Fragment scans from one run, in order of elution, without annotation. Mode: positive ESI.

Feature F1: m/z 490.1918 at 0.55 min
310.1280:100
292.1197:79
472.1845:70
490.1965:53
264.1225:25
473.1784:23
166.0893:21
198.0887:19
311.1295:13
293.1183:12
178.0839:11
244.0962:11
454.1676:10
132.0826:9
426.1896:8
455.1730:8
292.0835:7
127.0358:6
171.0858:6
352.2471:6
156.1682:5
313.9081:5
426.5132:5
311.0547:4
475.1768:4
302.1582:4
110.0227:4
202.0911:4

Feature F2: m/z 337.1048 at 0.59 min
120.0796:100
206.1070:71
151.0075:66
82.0086:59
289.0470:55
142.9969:53
181.0845:53
203.0714:50
159.0726:48
223.0728:47
230.0604:47
165.9754:41
188.0710:40
213.0048:40
304.1838:40
136.0639:38
166.0980:38
240.0297:38
324.9244:38
237.0033:36
260.9690:36
277.8417:36
319.1100:35
173.0904:33
190.0778:33
331.2125:31
181.9581:29
319.1912:29

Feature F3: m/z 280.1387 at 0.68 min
136.0743:100
116.0708:97
280.1417:23
137.0772:21
119.0470:20
117.0734:12
147.0410:12
120.0760:9
262.1128:8
97.1028:7
148.0362:7
91.0526:5
261.1534:5
120.0540:5
133.0997:5
167.1427:5
210.0576:5
254.8893:5
263.1192:5
238.9107:5
114.0572:5
263.2312:4
110.0698:4
243.2057:4
154.9071:4
175.1481:4
194.0549:4
235.9070:4

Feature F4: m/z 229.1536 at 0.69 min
229.1565:100
116.0650:13
135.9446:9
164.9875:8
139.0208:7
201.1178:7
207.1456:7
217.0575:6
145.0659:5
128.9526:5
132.0010:5
183.1472:5
109.9359:5
164.8789:5
186.9551:5
212.8006:5
204.9631:5
212.0575:5
98.0206:4
163.9279:4
139.0383:4
196.0545:4

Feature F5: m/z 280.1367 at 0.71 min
136.0746:100
116.0702:76
137.0784:11
117.0721:5
280.1364:5
111.1206:4
91.0556:4
121.0682:3
149.0093:3
118.0583:3
127.0509:3

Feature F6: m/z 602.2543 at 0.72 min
276.1447:100
584.2562:35
258.1335:29
438.1909:19
363.3893:16
585.2595:15
224.0742:11
532.0212:11
201.0340:11
230.1401:10
128.1058:10
255.0511:10
509.1292:10
541.8390:10
503.0924:8
222.9916:8
463.5402:8
557.2190:8
277.1407:8
436.0167:8
584.2070:8
238.1041:7
492.9173:7
508.1102:7
584.1566:7
134.1108:7
240.1282:7
248.1474:7

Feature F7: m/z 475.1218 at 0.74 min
475.1216:100
186.0781:12
473.2660:12
219.1400:11
330.1679:10
434.4660:10
255.0537:9
294.1405:8
235.0835:8
312.1882:8
139.0416:8
241.9841:8
246.1285:8
293.9545:8
414.2395:8
99.9895:7
309.1445:7
407.9569:7
447.2610:7
246.0518:7
446.5488:7
86.0976:7
316.0504:7
159.0776:6
237.1108:6
287.1114:6
356.8954:6
245.1126:6

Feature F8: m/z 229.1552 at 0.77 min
86.0946:100
116.0701:76
117.0737:18
181.9505:18
149.0579:10
184.9902:9
85.0938:9
87.0960:9
163.9383:9
182.9521:9
162.0242:8
196.1381:8
207.0211:8
189.0084:7
190.9622:6

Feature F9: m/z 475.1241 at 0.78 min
475.1189:100
359.1800:15
382.9816:12
293.0889:10
393.4855:9
139.0388:8
413.2492:8
230.0853:8
179.0623:7
468.2422:7
357.9999:6
330.1457:6
310.9523:6
405.0956:6
303.1727:6
314.8008:6
336.1792:6
387.0029:5
316.2019:5
414.9902:5
216.1428:5
437.8845:5

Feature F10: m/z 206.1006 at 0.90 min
188.0704:100
146.0600:38
144.0799:14
118.0641:12
189.0747:12
159.0931:9
132.0797:7
147.0566:4
170.0618:4

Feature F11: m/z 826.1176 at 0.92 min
622.0250:100
205.0999:29
188.0717:27
623.0237:25
539.9947:16
267.9377:13
375.9433:12
670.3576:11
206.0963:9
745.3546:9
599.1849:8
284.9680:8
511.1523:8
334.9302:8
198.0129:7
609.9418:7
713.6151:7
118.0530:7
202.0132:7
203.0476:7
550.9385:7
211.0479:7
359.9319:7
433.9954:7
670.0268:7
359.9031:6
476.9985:6
558.0141:6

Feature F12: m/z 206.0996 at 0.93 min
188.0705:100
146.0597:33
189.0738:16
118.0644:7
159.0905:7
144.0804:7
170.0607:4
143.0729:4
132.0815:3

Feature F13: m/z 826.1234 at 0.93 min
622.0306:100
188.0685:30
623.0348:12
205.0980:8
206.1045:7
761.0781:7
99.0469:7
287.9479:6
572.9099:6
624.0263:5
634.8720:5
353.7011:5
426.5098:5
144.0808:5
700.4966:5
535.1274:5
734.5203:5
147.0637:5
415.9724:5
401.1991:4
459.2237:4
540.9560:4
744.4925:4
316.9128:4
336.1035:4
170.0549:4
695.2469:4
732.7093:4

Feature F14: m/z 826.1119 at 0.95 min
622.0275:100
205.0973:46
623.0308:18
188.0723:18
540.0115:14
455.9912:11
247.9406:11
475.9911:10
539.0547:9
363.9517:9
760.4590:9
143.8342:8
685.0117:8
206.1029:8
173.0424:7
518.6570:7
289.2632:7
495.3848:7
574.7797:7
146.0638:6
347.9713:6
534.0009:6
379.0084:6
609.9698:6
714.3266:6
438.8051:6
289.9380:5
330.9035:5

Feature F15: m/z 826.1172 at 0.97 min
622.0272:100
205.0980:35
247.9355:10
188.0659:10
206.1022:9
558.0237:7
623.0175:7
644.0073:6
543.2725:6
484.1476:6
207.1062:5
684.4538:5
714.1488:5
737.7833:5
650.0839:4
210.9138:4
460.3038:4
493.3098:4
511.1708:4
434.0930:4
455.9867:4
579.0455:4
410.1519:4
491.1216:4
575.9387:4
668.4803:4
363.1063:4
620.1584:4

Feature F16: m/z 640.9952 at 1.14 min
602.0233:100
162.8251:84
621.9897:82
520.0565:68
474.2027:66
485.3235:64
543.7925:64
204.9378:62
520.5367:60
237.9791:58
337.8874:58
417.9494:58
215.1313:54
147.0650:52
415.3091:52
309.0139:50
431.0526:50
541.0024:50
120.0837:48
515.9816:48
347.1959:46
514.3672:46
375.0720:44
428.8689:44
596.6062:44
606.7070:44
175.0390:42
372.3949:42

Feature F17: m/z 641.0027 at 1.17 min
641.0029:100
290.9334:49
332.1057:45
504.7643:37
411.8147:34
367.9021:32
525.2030:32
542.5641:32
471.9455:30
315.1187:29
511.5187:29
601.9963:29
503.4915:27
583.3712:27
285.9983:26
310.8404:26
431.0832:25
555.9457:25
405.9870:24
469.9516:24
281.9600:23
601.1964:23
378.9246:22
514.9341:22
582.1157:22
635.0573:22
352.0376:21
519.4066:21

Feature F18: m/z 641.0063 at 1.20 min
340.2613:100
501.5789:100
510.8971:100
515.3550:91
387.2305:89
196.0009:86
510.0042:86
445.3289:83
495.3239:83
602.0260:83
84.9723:80
388.9094:77
307.9609:74
416.2312:74
523.3517:74
344.1541:69
423.9525:69
557.5666:69
339.2166:66
253.0730:63
351.9629:63
408.8576:63
493.7210:63
246.9112:60
378.9055:60
470.0056:57
562.7481:54
600.2049:54

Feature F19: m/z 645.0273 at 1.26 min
575.4248:100
550.8972:97
471.9237:94
171.0660:80
302.1284:74
416.8541:74
550.4347:74
434.1257:71
171.9614:69
314.8671:69
483.4336:69
247.9432:63
570.8134:63
607.8885:63
443.1405:60
622.0069:60
523.1835:54
544.9850:54
585.8165:54
642.7137:54
641.4957:49
329.0187:46
514.4523:46
604.0654:46

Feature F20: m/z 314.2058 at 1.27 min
149.0600:100
215.1411:37
105.0316:36
229.1536:18
294.9908:14
258.8387:11
290.0120:11
280.0478:10
290.0490:9
308.9149:9
170.9982:9
150.0527:8
252.1018:8
116.9878:8
245.0960:8
293.1261:8
267.1394:7
312.2698:7
118.0835:7
159.0828:7
197.1329:7
293.0458:7
291.0097:6
185.0887:6
222.9568:6
242.0195:6
260.8700:6
267.9023:6

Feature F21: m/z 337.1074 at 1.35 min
337.1039:100
331.2087:14
313.2059:9
286.8960:8
274.0774:7
97.9336:6
238.0371:6
252.9610:6
252.9789:6
335.2481:6
265.0011:6
329.1961:6
115.0473:6
316.8563:6
280.9420:5

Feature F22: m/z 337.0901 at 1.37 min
110.9501:100
185.0394:78
332.9354:76
141.0218:73
260.9418:70
332.2239:70
331.2125:68
169.9313:65
276.9079:65
221.9750:62
131.0005:59
237.0247:59
301.9742:59
238.1210:51
269.2573:49

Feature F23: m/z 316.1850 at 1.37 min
316.1863:100
229.1562:53
149.0599:51
185.0893:37
157.0955:34
86.0980:32
314.2076:30
150.0650:19
215.1322:16
286.0621:12
186.0929:11
221.9305:11
194.8978:10
105.0303:10
282.2363:10
129.0981:9
101.1049:8
181.1358:8
102.0506:8
156.8843:8
203.1011:8
281.0788:7
294.9629:7
230.1536:7
217.1485:7
177.0549:6
224.9131:6
261.0116:6

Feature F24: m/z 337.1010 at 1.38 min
337.1053:100
295.9552:8
292.1496:8
276.0443:7
313.2116:7
307.9868:6
130.0893:6
159.0296:6
335.0886:6
306.9689:6
178.0622:5
331.1925:5
105.0313:5
251.2066:5

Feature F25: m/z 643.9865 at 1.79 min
641.0104:100
622.0219:37
564.0579:32
349.9664:31
548.8719:29
602.0126:29
263.0262:26
641.4839:26
402.1402:25
623.1877:25
129.0517:24
295.1072:23
396.2223:23
543.6893:23
199.0383:22
353.9597:22
479.6827:22
232.9281:21
359.2495:21
492.1747:21
518.3019:21
339.2295:20
584.8824:20
125.9868:19
138.0628:19
470.8109:19
532.8665:19
543.8259:19

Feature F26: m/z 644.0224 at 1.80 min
641.0081:100
520.9620:26
603.0366:26
640.9599:24
596.0077:19
602.0284:19
564.0727:19
519.5923:18
479.9716:17
129.0525:16
602.6293:16
608.9575:15
187.1016:15
214.0339:15
466.1847:15
392.1949:14
437.7294:14
552.8295:14
565.3262:14
174.9349:14
244.1197:14
407.0754:14
248.9831:13
601.9291:13
307.8806:13
603.0998:13
257.1288:12
401.2211:12

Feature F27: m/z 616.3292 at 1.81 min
558.0175:100
246.9230:90
269.9374:88
289.9445:88
540.0060:76
287.9439:75
475.9982:72
477.9886:72
331.9504:66
245.9368:65
413.9742:63
247.9347:57
288.9338:56
455.9879:53
309.9526:50
352.9452:49
228.9093:39
182.9716:38
206.9679:36
204.9728:36
227.9236:35
393.9704:34
248.9145:34
285.9513:33
329.9611:33
232.9195:32
254.9229:32
210.9195:30

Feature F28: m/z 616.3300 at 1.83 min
245.9348:100
540.0039:84
393.9680:60
247.9320:46
287.9492:45
289.9436:41
267.9408:40
413.9819:34
246.9202:34
331.9552:34
477.9999:30
125.9892:29
311.9482:28
309.9557:27
475.9901:26
329.9588:26
558.0229:24
186.9654:23
243.9385:21
352.9447:21
455.9919:21
269.9402:20
250.9047:19
185.9472:19
248.9189:19
232.9141:19
266.9255:19
349.9578:18

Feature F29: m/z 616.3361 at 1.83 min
477.9931:100
393.9702:97
540.0131:95
475.9952:82
245.9357:78
246.9182:61
247.9338:59
289.9438:53
413.9847:52
243.9424:51
287.9457:49
373.9710:46
456.0022:46
285.9524:44
288.9315:44
329.9591:43
212.9128:41
270.9193:40
309.9472:39
558.0193:39
616.3301:39
352.9413:36
290.9309:35
186.9624:33
396.9585:33
265.9478:32
248.9064:32
331.9292:32

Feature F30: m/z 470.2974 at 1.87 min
244.1286:100
248.1019:15
279.0457:14
245.1348:13
470.2933:13
372.1203:12
415.3003:12
140.1409:10
291.0795:9
377.8385:9
207.0368:9
123.0421:8
130.0503:8
459.8259:8
139.0365:8
309.9305:8
422.4649:8
439.3790:8
175.0395:7
329.2176:7
389.7464:7
194.0960:7
408.9773:7
307.9937:7
372.0581:7
86.0979:6
136.0735:6
148.0717:6

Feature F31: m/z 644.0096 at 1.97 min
644.0136:100
641.0036:16
622.0465:8
386.9593:7
182.0815:7
434.1363:7
642.0114:6
304.9732:6
487.5692:6
297.1179:5
641.5028:5
122.0707:5
591.5596:5
461.5295:5
299.0564:4
311.0310:4
462.9566:4
555.9640:4
581.9152:4
255.0659:4
91.0374:4
503.1429:4
620.1485:4
517.3507:4
605.4619:4
373.9239:4
538.0020:4
591.1982:4

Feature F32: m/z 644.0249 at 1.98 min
640.9987:100
602.0046:60
641.5176:43
534.0109:36
233.1372:30
449.0844:29
518.5609:28
546.3538:28
213.1640:27
523.5096:27
622.0200:27
269.9398:26
576.2394:26
210.9263:24
422.0337:24
517.8298:24
262.0180:22
357.0225:22
478.1536:22
124.9268:21
147.0704:21
241.0977:21
302.1312:21
417.9783:21
502.0412:21
598.0931:21
375.2067:20
581.1592:20

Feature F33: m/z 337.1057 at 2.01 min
337.1045:100
319.2026:10
331.2213:10
208.9760:9
180.9663:8
319.2292:8
126.0900:7
116.9874:7
170.0880:7
86.0948:6
289.0653:6
125.0923:6
332.2090:6
274.1925:6
136.0700:6
286.9481:6
261.1605:5
199.0285:5
326.9299:5
145.0278:4
335.1497:4
335.1915:4
144.9869:4

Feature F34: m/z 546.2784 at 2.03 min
217.1201:100
189.0846:19
546.2828:16
217.0922:14
433.3618:11
218.1211:11
173.1095:10
191.0050:10
307.9195:9
123.0420:8
316.9201:8
330.1664:8
332.0976:8
327.0476:8
407.2848:8
432.9931:8
480.4157:8
139.0430:7
185.0918:7
382.0849:7
233.1130:7
301.9957:7
207.1705:7
341.8495:7
294.9326:7
313.1335:7
444.3972:7
219.1257:6

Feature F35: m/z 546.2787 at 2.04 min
217.1178:100
217.0808:19
189.0883:15
218.1234:14
546.2755:13
470.5468:8
459.4168:6
471.5363:6
543.1635:6
381.6872:6
365.0666:6
167.0336:6
453.0829:6
330.1367:5
171.0768:5
179.0084:5
330.1981:5
417.1491:5
470.2282:5
356.0243:5
506.1583:5
207.1383:5
504.5142:5
369.0637:4
373.6734:4
543.1972:4
86.0948:4
317.1794:4

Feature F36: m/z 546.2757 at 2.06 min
217.1192:100
546.2836:30
86.0965:10
331.2156:9
330.1901:7
343.2430:7
363.9715:7
84.9618:7
153.0618:7
427.2340:6
380.4588:6
377.0650:5
428.7721:5
218.1171:5
529.2695:5
126.0575:5
235.0130:5
310.1869:5
423.5121:5
484.4718:5
518.2239:5
481.4194:5
493.1638:5
494.6710:5
498.0110:5
248.1178:4
374.1553:4
429.2580:4

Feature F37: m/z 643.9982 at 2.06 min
602.0125:100
171.0866:88
641.0065:88
315.0113:71
536.2845:62
301.1525:60
557.0956:59
519.8890:57
116.0705:55
566.3550:55
465.6897:53
540.1905:53
246.9869:52
579.4771:50
428.0932:45
207.9521:43
600.0292:43
291.0707:41
395.9080:41
239.1174:40
337.2017:40
640.9675:40
467.9832:38
604.5258:38
640.8313:38
168.0870:36
359.8837:36
541.0908:36

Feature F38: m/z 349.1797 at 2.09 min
201.1216:100
214.0535:81
150.0549:68
263.1361:68
347.0856:66
141.0377:64
257.9145:62
266.0364:62
148.0691:57
215.0176:57
185.0905:55
311.0898:55
318.8982:55
326.9201:55
171.1097:53
264.0413:53
281.0107:53
136.0741:51
200.1419:51
298.0575:51
321.2358:51
329.0038:51
238.9121:49
250.9449:49
258.9116:49
267.0532:49
285.1804:49
309.3789:49

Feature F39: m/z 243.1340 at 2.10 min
243.1357:100
197.1299:70
132.1004:63
86.0964:53
198.1312:18
225.1251:11
84.0467:11
216.0263:10
87.1005:9
214.1515:9
131.0891:8
191.0237:7
227.1064:7
125.0945:6
129.0630:6
139.0995:6
111.0411:6
222.8866:6
152.1046:5
237.0227:5
85.0455:5
222.0563:5
141.0687:5
213.9860:5
120.0749:4

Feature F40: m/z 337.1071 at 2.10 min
337.1022:100
270.9243:8
330.8306:8
278.1446:7
120.0804:7
129.0620:7
262.1312:7
140.9723:6
236.0351:6
146.9728:6
170.0372:6
136.0672:6
153.1451:6
267.9104:6
330.8935:6
332.2216:6
191.1119:5
331.2229:5
146.0758:5
216.1147:5
261.1615:5
315.0058:5
174.0673:5
234.0903:5
187.1044:4
272.0483:4
319.2068:4

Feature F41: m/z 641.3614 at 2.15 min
641.3577:100
85.0261:42
560.9760:40
493.9496:39
449.8654:38
629.7307:38
414.9716:37
562.1485:37
208.1209:36
466.1341:36
374.8532:33
511.5558:33
463.7948:32
521.9216:32
549.8850:32
550.5345:30
619.9654:30
191.9606:29
502.2807:29
512.1649:29
119.0499:27
380.9019:27
380.9677:27
426.0425:27
312.8679:26
539.0324:26
550.7781:26
478.2680:25

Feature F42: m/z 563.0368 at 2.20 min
293.0135:100
294.0105:16
295.0066:14
313.0248:8
363.0179:7
468.9944:6
156.0111:6
217.9745:5
131.0421:5
349.0042:4
330.9361:4
344.9961:4
121.9992:4
271.0250:4
290.0106:4
404.6935:4
466.4781:4
375.9637:4
272.0303:4
354.0760:4
455.1857:4
282.0105:3
373.1853:3
400.4261:3
275.1046:3
387.0106:3
558.2271:3
250.9777:3

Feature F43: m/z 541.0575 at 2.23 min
271.0316:100
156.0110:68
272.0337:14
273.0308:9
108.0450:9
446.9462:8
474.3902:6
363.0185:6
139.0415:5
297.9970:5
430.2365:5
504.2144:5
265.9465:5
498.4853:5
187.1136:4
251.9525:4
418.6555:4
444.2105:4
520.2064:4
530.1064:4
309.9435:4
159.0176:4
400.9876:4
439.7124:4
451.9304:4
483.0419:4
269.1291:4
293.0124:4

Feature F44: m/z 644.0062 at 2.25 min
644.0057:100
640.9992:16
641.5048:14
602.0196:13
552.8896:10
443.2502:7
557.7098:7
591.9373:6
199.0810:6
521.0760:6
546.9172:6
201.0054:5
314.9827:5
456.2455:5
404.1320:5
480.3615:5
600.2367:5
640.9425:5
295.8342:5
410.0844:5
523.0050:5
280.1496:4
330.0037:4
387.9403:4
403.9666:4
641.4479:4
337.1360:4
399.6708:4

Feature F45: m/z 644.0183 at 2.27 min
602.0223:100
641.0031:78
476.3448:38
481.4941:34
642.3992:34
563.9818:32
316.0971:30
537.4092:30
371.1442:28
399.4104:28
513.1838:27
290.9800:26
392.8033:26
622.0272:26
123.1172:23
563.0573:23
343.1746:23
476.1397:23
556.0717:23
452.7990:22
272.1288:21
384.1630:21
544.8493:21
553.9630:21
555.5098:21
603.8010:21
623.0306:21
151.0361:20

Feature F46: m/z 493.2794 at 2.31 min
493.2782:100
265.0860:18
145.0276:14
100.0709:11
155.1184:11
215.1365:10
291.0665:10
147.0427:9
453.0839:9
83.0230:9
322.3994:9
380.9406:9
195.0871:8
364.9117:8
393.2237:8
476.2552:8
266.0244:8
339.0611:8
393.1674:8
464.0675:8
201.0807:8
334.1526:8
429.0533:8
229.2003:7
230.2079:7
251.0657:7
490.7061:7
128.9836:7

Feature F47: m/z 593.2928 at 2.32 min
279.1339:100
593.2940:24
366.1657:21
200.1408:20
280.1360:20
315.1728:16
228.1381:11
139.0384:10
203.1034:10
303.0444:10
211.1041:10
423.9541:10
281.1336:8
273.0741:8
575.6547:7
260.9954:7
460.6947:7
267.0740:6
542.1969:6
560.1683:6
287.1727:6
494.8251:6
185.0930:6
269.1621:6
443.3882:5
457.0577:5
115.0863:5
219.0205:5

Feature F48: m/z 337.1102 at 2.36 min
331.2128:100
240.8367:81
280.1954:81
136.0780:67
197.0928:60
281.0584:60
222.0323:56
319.0710:56
185.1020:53
259.9303:51
213.0221:49
320.1147:49
159.0826:44
196.0179:44
317.9341:44
314.9173:42
147.1137:40
235.1180:40
257.0845:40
319.1263:40
187.0642:37
199.0270:37
207.0592:37
319.1891:37

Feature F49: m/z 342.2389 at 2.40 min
116.0696:100
199.1817:55
227.1752:49
86.0950:24
229.1568:21
163.0731:12
331.2199:8
322.7974:7
227.8652:6
342.2340:6
134.1024:5
200.1880:5
253.0562:5
87.1009:5
340.1468:5
320.1357:5
227.1378:4
340.6507:4
199.9100:4
285.1404:4
215.8891:4
256.0483:4
295.0607:4
313.9865:4
226.0903:3
304.8907:3
171.1840:3
228.1893:3

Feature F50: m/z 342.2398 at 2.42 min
116.0699:100
227.1738:57
86.0960:36
199.1795:31
342.2392:16
87.0987:7
117.0738:7
228.1807:6
163.0795:5
322.1616:4
229.1596:4
299.0479:4
331.2119:4
200.1872:4
156.0779:3
340.6851:3
332.1260:3
229.1218:3
291.1603:3
321.0974:3

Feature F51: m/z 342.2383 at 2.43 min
116.0702:100
199.1825:60
86.0950:40
227.1769:31
229.1558:13
342.2396:11
228.1778:11
163.0780:6
313.1980:6
105.0329:5
117.0646:5
287.1146:5
316.3899:5
152.9784:4
227.0853:4
227.1384:4
306.1273:4
328.8160:4
265.0298:4
274.0655:4
332.9041:4
164.0772:3
282.0344:3
316.1178:3

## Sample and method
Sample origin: Homo sapiens
Acquired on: impact
Extract: ethanol-water (9:1)
Material: feces
Time: day 0
Clinical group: healthy
Method: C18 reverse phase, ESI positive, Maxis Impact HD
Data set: Malawi Legume Study
MassIVE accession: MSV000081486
